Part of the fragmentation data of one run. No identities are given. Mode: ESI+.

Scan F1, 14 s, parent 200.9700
large: 84.9599 134.9989 153.0095 162.9939 172.9781 190.9887 200.9729
small: 191.9899

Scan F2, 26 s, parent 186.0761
large: 70.0654 84.0445 84.0809 112.0757 114.0552 138.0552 140.0709 142.0502 144.0655 186.0744

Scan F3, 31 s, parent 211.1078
large: 87.0442 109.0763 110.0601 126.0551 127.0867 151.0868 152.0709 164.1072 169.0973 211.1059

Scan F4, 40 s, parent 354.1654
large: 84.0809 147.0588 224.0888 254.1473 336.1404 354.1638
small: 107.9937 207.0625

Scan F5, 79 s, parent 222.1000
large: 163.0754 165.0646 222.0981
small: 161.0598 163.0395 166.0714 176.0701 194.0567

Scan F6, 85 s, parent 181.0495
large: 108.0445 181.0497
small: 85.0286 85.9866 98.0292 120.0809 136.0766 142.0260 158.9307 175.9830

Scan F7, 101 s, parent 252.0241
large: 226.0456 252.0245
small: 207.0761 222.2014 233.0921

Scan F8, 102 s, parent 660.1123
large: 264.0169 282.0280 453.0625
small: 64.0901 177.0555 262.1776 365.2717

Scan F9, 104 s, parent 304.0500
large: 202.0172 240.0324 244.0272 268.0275 286.0382 304.0476
small: 84.0807 184.0065 216.1104 264.0193

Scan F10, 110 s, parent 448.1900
large: 259.1187 301.1383 302.1250 448.1913
small: 164.1184 189.8651 406.1702 438.2983

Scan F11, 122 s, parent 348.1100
large: 84.0809 114.0662 123.1166 303.1804 348.1057
small: 150.0724 230.0416

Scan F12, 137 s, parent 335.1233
large: 147.0442 204.1017 274.1913 289.2020
small: 188.1761 205.1048 271.1074 287.1009 291.2174 335.1241

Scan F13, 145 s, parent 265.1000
large: 70.0655 84.0812 91.9119 131.0713 160.1114 162.1280 163.0390 248.0237 256.1372

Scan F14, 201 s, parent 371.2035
large: 371.2027
small: 84.0809 110.0714 130.0497 137.0608 249.7784 353.1916

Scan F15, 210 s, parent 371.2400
large: 192.0779 371.2400
small: 85.0284 105.0696 137.0605 147.1171 165.1278 193.1220 244.7356 285.7578

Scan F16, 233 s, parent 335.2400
large: 109.1015 335.2366
small: 95.0854 121.0648 121.1015 149.0963 156.1249 191.0568 195.1170 209.1333

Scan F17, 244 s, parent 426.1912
large: 426.1907
small: 67.0195 78.9043 84.0809 152.0313 191.0518 260.2132 297.1492 306.0564 349.1966

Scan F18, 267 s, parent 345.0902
large: 228.0479 274.0519 345.0910

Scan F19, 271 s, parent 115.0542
large: 70.0654 72.9374 74.9376 115.0543
small: 56.9653 57.9353 73.9378 90.9477 91.9479 92.9484

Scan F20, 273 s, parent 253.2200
large: 81.0703 83.0856 95.0855 121.1014 123.1172 135.1170 197.1323 211.1461 238.1717 253.2184

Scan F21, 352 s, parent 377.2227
large: 188.1074 197.0812 235.0970 304.1317 321.1593 377.2234
small: 203.1185 210.2619 306.1338 359.1835

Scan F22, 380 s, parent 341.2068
large: 62.9823 323.1951 341.2064
small: 69.9956 81.9568 159.8862 183.8241 217.1648 327.2728

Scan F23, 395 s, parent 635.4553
large: 243.0906 319.1925 337.2054 355.2165
small: 174.0057 198.7715 249.1395 356.2252 447.9340 586.2855

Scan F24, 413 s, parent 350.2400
large: 123.0435 350.2364
small: 171.8895

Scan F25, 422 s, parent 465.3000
large: 196.7688 308.2968 363.1533 377.9001 390.3653 392.7018 465.2979
small: 132.8409 366.4142 396.6968

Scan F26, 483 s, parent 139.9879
large: 57.9352 74.0967 116.9719
small: 98.9613

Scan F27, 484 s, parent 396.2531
large: 340.1889 396.2536
small: 57.0705 192.0749 202.1227 233.2172 323.1647 324.1589 379.2297

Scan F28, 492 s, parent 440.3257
large: 158.0338 305.2812 440.3263
small: 55.0215 183.7938 193.0870 193.1046 235.2268 246.9443 299.1627

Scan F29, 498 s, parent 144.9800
large: 62.9294 103.9555 121.9661

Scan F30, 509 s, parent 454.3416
large: 172.0497 305.2808 454.3418
small: 53.0526 60.0438 105.0771 144.9053 380.3664

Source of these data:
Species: Mus musculus
Instrument: Q Exactive
Method: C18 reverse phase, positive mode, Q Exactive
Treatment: vehicle (borate-buffered saline)
Setting: normal light:dark cycle
Material: feces
Strain: C57BL/6N
Time: day 62
Social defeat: SD
Latitude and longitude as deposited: 40.10 N, 107.25 W
Project: ONR Primary - Stool
Accession: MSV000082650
